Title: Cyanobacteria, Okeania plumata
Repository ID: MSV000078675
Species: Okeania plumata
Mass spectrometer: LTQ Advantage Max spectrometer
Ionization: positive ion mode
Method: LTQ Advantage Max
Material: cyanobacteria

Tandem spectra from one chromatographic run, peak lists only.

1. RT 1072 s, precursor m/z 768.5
m/e:
636.3 637.4 653.6 654.4 655.3
abundance:
0.31 0.09 0.14 1.00 0.30

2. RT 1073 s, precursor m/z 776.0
m/e:
448.2 496.4 497.3 498.4 519.5 662.2 663.5 676.4 694.1 716.1 727.5 743.3 757.4 758.4
abundance:
0.10 0.11 0.81 0.13 0.17 0.44 0.13 1.00 0.10 0.18 0.23 0.23 0.37 0.20

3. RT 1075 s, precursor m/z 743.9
m/e:
430.3 486.4 491.6 576.7 582.6 635.6 657.4 666.0 672.5 697.9 699.2 706.6 725.4 726.5
abundance:
0.40 0.35 0.15 0.16 0.17 0.20 0.26 0.17 0.26 0.16 0.23 0.22 0.47 1.00

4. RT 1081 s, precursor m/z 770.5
m/e:
636.6 637.4 638.4 654.6 655.4 656.3
abundance:
0.08 0.33 0.11 0.37 1.00 0.36

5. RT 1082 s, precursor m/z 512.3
m/e:
293.0 307.8 350.3 421.1 454.0 455.0 456.3 466.3 469.2 484.3 493.3 497.4 498.6 512.0
abundance:
0.16 0.12 0.20 0.17 0.71 0.28 0.12 0.12 0.59 0.41 1.00 0.52 0.32 0.60

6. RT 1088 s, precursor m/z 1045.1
m/e:
550.6 606.2 729.8 752.5 774.9 923.8 924.5 946.3 973.3 1026.4 1028.4
abundance:
0.22 0.30 0.16 0.20 0.49 0.09 0.04 0.11 1.00 0.59 0.57

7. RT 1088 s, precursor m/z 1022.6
m/e:
866.6 867.6 868.6 878.6 890.4 894.6 920.6 935.5 936.6 950.7 951.6 993.5 994.4 1003.5
abundance:
0.30 0.23 0.36 0.21 0.43 0.30 0.33 1.00 0.37 0.27 0.24 0.82 0.21 0.81

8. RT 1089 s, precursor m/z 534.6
m/e:
294.1 295.2 308.1 310.1 366.1 367.1 380.1 381.2 462.3 463.4 516.2 517.3
abundance:
0.19 0.05 0.08 0.04 1.00 0.18 0.40 0.06 0.67 0.13 0.40 0.11

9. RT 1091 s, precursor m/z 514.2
m/e:
278.1 282.1 309.5 310.1 311.3 470.4 481.1 482.2 485.2 486.2 495.2 496.2 500.3 504.2
abundance:
0.30 0.29 0.42 0.84 0.32 0.24 1.00 0.59 0.34 0.39 0.78 0.60 0.26 0.23

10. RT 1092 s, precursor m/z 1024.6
m/e:
444.4 525.2 557.0 562.4 586.2 609.8 672.5 892.5 909.2 910.5 923.5 924.6 936.9 997.2
abundance:
0.17 0.24 0.10 0.13 0.24 0.35 0.22 0.12 0.56 0.10 1.00 0.21 0.10 0.19

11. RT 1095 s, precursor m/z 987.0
m/e:
399.1 413.6 494.2 647.5 760.7 789.1 819.3 834.7 854.3 872.8 873.5 897.3 915.1 968.7
abundance:
0.50 0.32 0.62 0.37 0.21 0.30 0.57 0.29 0.26 0.37 0.28 0.24 0.56 1.00

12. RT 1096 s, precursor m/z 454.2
m/e:
143.6 199.3 208.2 230.2 296.0 321.0 322.6 340.0 412.4 426.0 436.6 439.7 440.5 454.3
abundance:
0.30 0.16 0.15 0.19 0.15 0.39 0.29 0.30 0.20 0.09 1.00 0.69 0.18 0.52

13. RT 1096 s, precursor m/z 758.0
m/e:
225.4 264.2 293.2 306.2 533.4 567.2 593.2 594.1 595.0 624.2 686.6 697.7 713.1 740.3
abundance:
0.37 0.33 0.42 0.26 0.43 0.42 0.78 0.76 0.38 0.27 0.26 0.34 0.29 1.00

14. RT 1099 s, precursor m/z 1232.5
m/e:
867.5 942.8 1073.4 1088.6 1090.1 1134.6 1135.5 1160.3 1187.5 1188.6 1189.6 1203.3 1213.4 1214.4
abundance:
0.19 0.12 0.21 0.14 0.14 0.32 0.10 0.28 1.00 0.54 0.33 0.15 0.43 0.28

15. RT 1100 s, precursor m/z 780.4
m/e:
380.1 616.3 634.3 708.3 762.3
abundance:
0.10 0.06 1.00 0.16 0.25

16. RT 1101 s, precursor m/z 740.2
m/e:
412.3 576.2 594.1
abundance:
0.17 0.11 1.00

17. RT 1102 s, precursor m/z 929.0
m/e:
436.0 509.4 550.1 671.6 702.0 784.4 796.4 797.2 814.9 815.6 877.5 896.6 910.4 911.3
abundance:
0.32 0.17 0.84 0.16 0.15 0.33 0.17 0.33 0.82 0.23 0.18 0.41 1.00 0.54

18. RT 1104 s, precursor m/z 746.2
m/e:
519.2 521.3 527.0 583.1 596.1 597.3 599.5 613.6 614.3 654.6 672.2 713.5 715.3 727.2
abundance:
0.09 0.08 0.09 0.07 0.17 0.10 0.08 0.23 1.00 0.07 0.87 0.09 0.12 0.12

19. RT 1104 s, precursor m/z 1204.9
m/e:
353.2 804.6 850.5 917.4 970.7 1090.3 1092.7 1125.6 1132.6 1159.5 1160.5 1166.8 1171.6 1185.7
abundance:
0.30 0.41 0.32 0.34 0.19 0.34 0.37 0.19 0.35 0.25 0.28 0.22 0.32 1.00

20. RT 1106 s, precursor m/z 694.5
m/e:
308.1 408.2 480.3 594.3 595.3 676.4
abundance:
0.06 0.14 0.03 1.00 0.27 0.10

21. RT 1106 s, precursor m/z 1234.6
m/e:
496.2 565.7 610.0 692.1 694.3 710.3 711.2 1077.7 1092.4 1106.4 1121.5 1189.4 1215.7 1216.7
abundance:
0.28 0.11 0.21 0.19 0.25 1.00 0.26 0.10 0.17 0.12 0.13 0.56 0.57 0.12

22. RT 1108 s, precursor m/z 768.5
m/e:
522.3 636.4 637.3 654.3 655.3
abundance:
0.03 0.33 0.09 1.00 0.28

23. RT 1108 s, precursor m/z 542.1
m/e:
276.1 300.1 395.2 413.3 469.1 470.3 485.2 497.4 505.3 506.9 513.3 523.9 524.7 533.4
abundance:
0.14 0.19 0.58 0.60 0.17 0.35 0.14 0.18 0.18 0.20 0.24 1.00 0.23 0.14

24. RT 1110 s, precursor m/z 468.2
m/e:
167.0 235.8 263.8 302.1 378.0 449.9
abundance:
0.18 0.60 1.00 0.03 0.71 0.22

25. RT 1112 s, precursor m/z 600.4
m/e:
301.1 319.1 373.2 391.2 415.1 416.1 487.2 488.3 528.2 529.2 564.3 565.2 572.3 582.1
abundance:
0.05 0.08 0.15 0.06 0.69 0.16 0.68 0.17 0.44 0.07 0.64 0.07 0.09 1.00

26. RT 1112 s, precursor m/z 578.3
m/e:
210.0 228.0 284.1 302.0 304.3 328.0 397.1 398.9 447.2 464.3 524.3 542.2 550.3 560.1
abundance:
0.40 0.44 0.08 0.26 0.06 0.14 0.20 0.27 0.07 0.12 0.06 0.06 0.12 1.00

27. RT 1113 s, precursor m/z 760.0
m/e:
431.4 504.6 517.4 598.0 600.3 613.5 643.8 672.2 686.7 701.3 716.3 724.6 741.0 742.3
abundance:
0.39 0.35 0.32 0.33 0.56 0.35 0.32 0.38 0.30 0.34 0.44 0.37 0.49 1.00

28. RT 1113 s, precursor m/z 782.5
m/e:
380.1 381.2 634.6 635.4 636.3 650.4 651.4 654.3 655.5 668.3 669.4 709.4 763.3 764.3
abundance:
0.07 0.06 0.22 0.68 0.19 0.48 0.04 0.67 0.05 1.00 0.11 0.10 0.20 0.07

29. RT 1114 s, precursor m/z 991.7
m/e:
654.4 838.5 859.6 860.4 861.4 864.4 890.3 905.4 906.4 921.4 963.5 964.6 973.4 974.4
abundance:
0.25 0.45 0.33 0.34 0.21 0.37 0.26 0.81 0.41 0.24 1.00 0.48 0.59 0.28

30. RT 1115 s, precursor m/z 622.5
m/e:
294.1 408.2 422.2 508.3 509.3 586.2 604.2 605.1
abundance:
0.05 0.11 0.03 1.00 0.13 0.17 0.04 0.08

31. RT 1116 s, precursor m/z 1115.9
m/e:
444.2 546.1 648.1 815.2 873.1 966.5 1042.5 1043.4 1044.1 1061.6 1072.3 1079.8 1096.2 1097.9
abundance:
0.32 0.31 0.55 0.37 1.00 0.35 0.92 0.47 0.66 0.65 0.33 0.96 0.33 0.68

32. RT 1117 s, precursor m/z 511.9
m/e:
183.9 306.7 352.5 367.2 398.3 426.0 440.0 452.2 452.8 483.3 493.3 494.3 497.3 502.5
abundance:
0.28 0.13 0.11 0.10 0.13 0.11 0.90 0.24 0.23 0.16 1.00 0.14 0.16 0.19

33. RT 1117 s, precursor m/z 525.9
m/e:
292.0 293.1 300.1 301.2 303.2 319.8 321.0 434.2 434.9 453.1 493.3 497.1 506.7 507.4
abundance:
0.24 0.71 0.34 0.28 0.18 0.68 0.98 0.29 1.00 0.25 0.20 0.19 0.21 0.92

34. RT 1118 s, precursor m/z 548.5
m/e:
184.1 236.2 308.1 324.1 380.1 381.2 476.2 477.3 530.3 531.4 534.3
abundance:
0.05 0.08 0.14 0.04 0.75 0.09 0.80 0.16 1.00 0.09 0.04

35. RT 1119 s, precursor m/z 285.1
m/e:
144.9 159.1 173.1 174.9 185.1 187.1 189.0 197.1 211.1 213.1 229.1 243.2 257.1 267.2
abundance:
0.14 0.13 0.15 0.37 0.11 0.28 0.12 0.15 0.16 0.16 0.20 0.14 0.17 1.00

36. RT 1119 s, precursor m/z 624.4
m/e:
508.4 509.4 510.3 546.2 606.1
abundance:
0.05 0.12 0.19 0.05 1.00

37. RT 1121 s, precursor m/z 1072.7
m/e:
416.2 485.1 567.2 682.2 889.2 899.4 903.2 924.4 971.3 981.5 999.5 1001.0 1012.1 1053.3
abundance:
0.71 0.37 0.38 0.37 0.42 0.92 1.00 0.46 0.42 0.53 0.94 0.56 0.65 0.47

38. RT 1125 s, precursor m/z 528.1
m/e:
291.1 322.6 347.1 381.9 412.2 437.0 455.0 473.3 500.7 501.5 509.3 510.4
abundance:
0.11 0.15 0.12 0.11 0.06 0.15 0.06 0.06 0.11 0.28 1.00 0.07

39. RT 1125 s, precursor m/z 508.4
m/e:
207.0 276.1 277.2 300.1 302.0 303.2 304.0 396.3 418.0 436.2 437.2 452.3
abundance:
0.05 1.00 0.10 0.08 0.66 0.08 0.23 0.03 0.11 0.48 0.09 0.03

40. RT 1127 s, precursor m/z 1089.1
m/e:
564.1 636.1 849.1 903.1 945.3 999.0 1017.1
abundance:
0.23 0.27 0.05 0.17 0.22 0.05 1.00

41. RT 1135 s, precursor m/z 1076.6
m/e:
548.3 549.3 550.3 566.8 622.1 889.1 985.2 1002.6 1003.3 1004.4 1039.2 1040.2 1057.2 1058.3
abundance:
0.65 1.00 0.61 0.07 0.09 0.07 0.23 0.07 0.51 0.18 0.10 0.10 0.23 0.12

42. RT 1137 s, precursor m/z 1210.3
m/e:
1080.3 1165.4 1173.4 1174.5 1181.3 1191.3 1192.5
abundance:
0.03 0.09 0.15 0.04 0.05 1.00 0.32

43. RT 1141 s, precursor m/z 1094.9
m/e:
498.2 568.1 569.5 570.2 640.1 654.6 836.6 854.1 949.2 950.3 1021.1 1022.2 1023.3 1076.2
abundance:
0.19 0.10 0.13 1.00 0.17 0.11 0.12 0.07 0.18 0.12 0.71 0.70 0.24 0.07

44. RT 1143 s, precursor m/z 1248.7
m/e:
563.6 642.5 721.3 928.6 990.1 1090.9 1116.5 1125.6 1168.9 1203.4 1204.4 1220.0 1229.1 1230.7
abundance:
0.26 0.09 0.14 0.10 0.11 0.14 0.17 0.09 0.07 1.00 0.10 0.21 0.15 0.18

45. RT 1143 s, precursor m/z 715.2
m/e:
257.0 264.9 300.8 308.8 353.0 396.8 407.2 495.2 539.0 547.1 560.3 627.5 671.1 696.2
abundance:
0.19 0.24 0.59 0.40 0.16 0.27 0.31 0.15 0.17 1.00 0.17 0.30 0.66 0.32

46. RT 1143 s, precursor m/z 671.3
m/e:
220.9 257.0 264.9 283.0 300.9 308.6 326.9 353.0 397.0 495.3 503.0 583.1 627.2 639.3
abundance:
0.32 0.48 0.24 0.12 0.83 0.18 0.15 0.27 0.23 0.15 0.94 0.40 1.00 0.14

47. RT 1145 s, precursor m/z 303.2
m/e:
175.1 191.1 201.1 219.0 221.1 231.1 233.1 238.8 245.3 247.0 257.2 261.1 282.3 285.2
abundance:
0.41 0.23 0.13 0.41 0.28 0.13 0.37 0.16 0.17 0.52 0.40 0.18 0.14 1.00

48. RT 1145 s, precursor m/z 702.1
m/e:
379.0 525.1 570.4 574.7 583.6 615.3 641.4 642.2 643.0 669.3 670.0 683.4 684.6 685.2
abundance:
0.44 0.29 0.35 0.63 0.31 0.26 0.45 0.29 0.23 0.28 0.44 1.00 0.55 0.91

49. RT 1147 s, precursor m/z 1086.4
m/e:
502.6 559.9 756.0 776.1 799.7 872.4 971.6 1013.0 1013.6 1014.3 1043.5 1047.8 1057.6 1068.8
abundance:
0.32 0.18 0.36 0.26 0.43 0.44 0.18 0.21 1.00 0.20 0.26 0.17 0.35 0.26

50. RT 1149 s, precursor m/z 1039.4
m/e:
569.9 642.7 780.9 810.4 818.8 853.3 870.9 925.1 925.7 957.9 963.4 967.4 994.3 1011.1
abundance:
0.15 0.12 0.16 0.14 0.22 0.53 0.48 0.30 0.15 0.36 0.18 1.00 0.14 0.21

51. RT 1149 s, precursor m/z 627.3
m/e:
221.0 256.9 265.1 282.9 300.7 308.9 353.0 415.2 459.0 495.0 539.1 583.2 608.2 609.1
abundance:
0.24 0.48 0.27 0.21 1.00 0.29 0.28 0.13 0.81 0.26 0.34 0.64 0.36 0.40

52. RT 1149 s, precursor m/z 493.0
m/e:
357.5 378.5 397.4 432.4 434.8 439.7 442.4 448.4 464.3 465.4 474.1 474.9 478.5 479.3
abundance:
0.72 0.26 0.32 0.31 0.31 0.21 0.44 0.23 0.24 0.74 1.00 0.30 0.72 0.29

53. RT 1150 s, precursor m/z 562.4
m/e:
252.1 266.1 322.1 338.1 394.0 490.1 518.4 530.3 544.3
abundance:
0.04 0.05 0.05 0.46 1.00 0.10 0.03 0.04 0.16

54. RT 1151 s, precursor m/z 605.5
m/e:
437.3 526.9 529.3 530.6 540.5 545.4 561.5 585.9 587.3 588.4 591.1 596.1 596.8 605.4
abundance:
0.08 0.04 0.04 0.05 0.07 0.10 0.04 0.04 0.11 0.04 0.05 0.12 0.04 1.00

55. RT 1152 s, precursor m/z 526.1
m/e:
236.3 279.7 322.1 454.1 481.6 493.3 496.2 497.4 499.5 507.3 508.4 510.0 511.2 512.4
abundance:
0.16 0.08 0.13 0.10 0.09 0.21 0.13 0.25 0.12 1.00 0.68 0.23 0.21 0.13

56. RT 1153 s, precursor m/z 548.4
m/e:
308.1 324.1 380.1 381.2 476.2 477.3 530.2 531.4
abundance:
0.17 0.06 1.00 0.17 0.52 0.10 0.31 0.07

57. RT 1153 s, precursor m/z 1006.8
m/e:
654.4 711.9 874.6 879.6 889.7 890.5 892.7 919.4 935.7 961.5 977.4 979.4 987.5 988.5
abundance:
0.35 0.45 0.51 0.95 0.47 0.50 0.43 0.64 0.50 0.50 1.00 0.40 0.34 0.78

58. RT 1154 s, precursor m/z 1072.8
m/e:
560.7 578.9 684.1 729.5 757.0 771.4 795.4 904.2 921.7 941.0 959.6 999.4 1053.6 1054.3
abundance:
0.24 0.30 0.72 0.33 0.34 0.39 0.44 0.24 0.34 0.77 0.24 0.74 0.25 1.00

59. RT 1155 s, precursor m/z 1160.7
m/e:
634.4 873.0 875.1 883.6 999.5 1051.9 1077.8 1094.4 1095.6 1096.3 1115.4 1123.1 1126.6 1141.3
abundance:
1.00 0.39 0.29 0.31 0.36 0.30 0.39 0.31 0.46 0.35 0.28 0.59 0.41 0.48

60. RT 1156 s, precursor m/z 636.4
m/e:
308.1 422.2 522.2 523.3
abundance:
0.06 0.18 1.00 0.13
